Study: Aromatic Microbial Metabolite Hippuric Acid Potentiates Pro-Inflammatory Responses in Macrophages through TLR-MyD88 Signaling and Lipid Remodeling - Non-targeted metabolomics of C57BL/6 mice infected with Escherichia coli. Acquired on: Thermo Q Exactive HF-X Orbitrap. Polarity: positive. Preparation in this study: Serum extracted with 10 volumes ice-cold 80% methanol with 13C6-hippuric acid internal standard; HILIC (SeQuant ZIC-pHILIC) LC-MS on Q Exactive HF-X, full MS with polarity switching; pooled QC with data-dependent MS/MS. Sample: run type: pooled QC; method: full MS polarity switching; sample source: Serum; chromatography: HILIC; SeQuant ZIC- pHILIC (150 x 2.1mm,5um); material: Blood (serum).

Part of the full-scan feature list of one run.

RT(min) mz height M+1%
16.06 410.8822 6.6e5 -
16.06 275.9400 6.1e5 -
16.06 466.8562 5.7e5 -
16.06 605.7934 5.1e5 -
16.06 128.5290 4.4e5 -
16.06 698.7680 4.2e5 -
16.06 432.8642 3.9e5 -
16.06 298.9228 3.8e5 -
16.06 194.1156 3.6e5 -
16.06 554.8158 3.5e5 -
16.06 634.8212 3.4e5 -
16.06 645.8121 3.0e5 -
16.06 102.9745 3.0e5 -
16.06 220.1827 2.9e5 -
16.06 615.8151 2.8e5 -
16.06 742.7580 2.8e5 -
16.08 570.8479 2.8e6 10
16.08 147.9985 1.2e6 -
16.08 447.8503 1.2e6 -
16.08 643.8392 9.8e5 -
16.08 319.9039 8.9e5 -
16.08 354.8957 8.0e5 -
16.08 104.0085 8.0e5 -
16.08 738.8128 8.0e5 -
16.08 541.8205 7.5e5 -
16.08 274.9196 6.7e5 -
16.08 359.9224 5.9e5 -
16.08 506.8748 5.5e5 -
16.08 128.9697 4.2e5 -
16.08 611.8699 3.7e5 -
16.08 625.7896 3.4e5 -
16.08 213.9397 3.2e5 -
16.08 403.8864 3.1e5 -
16.08 675.8419 2.9e5 -
16.10 621.8573 1.6e6 -
16.10 601.8481 1.3e6 -
16.10 234.9127 9.3e5 -
16.10 274.9034 8.9e5 -
16.10 696.8215 5.8e5 -
16.10 370.8638 5.2e5 -
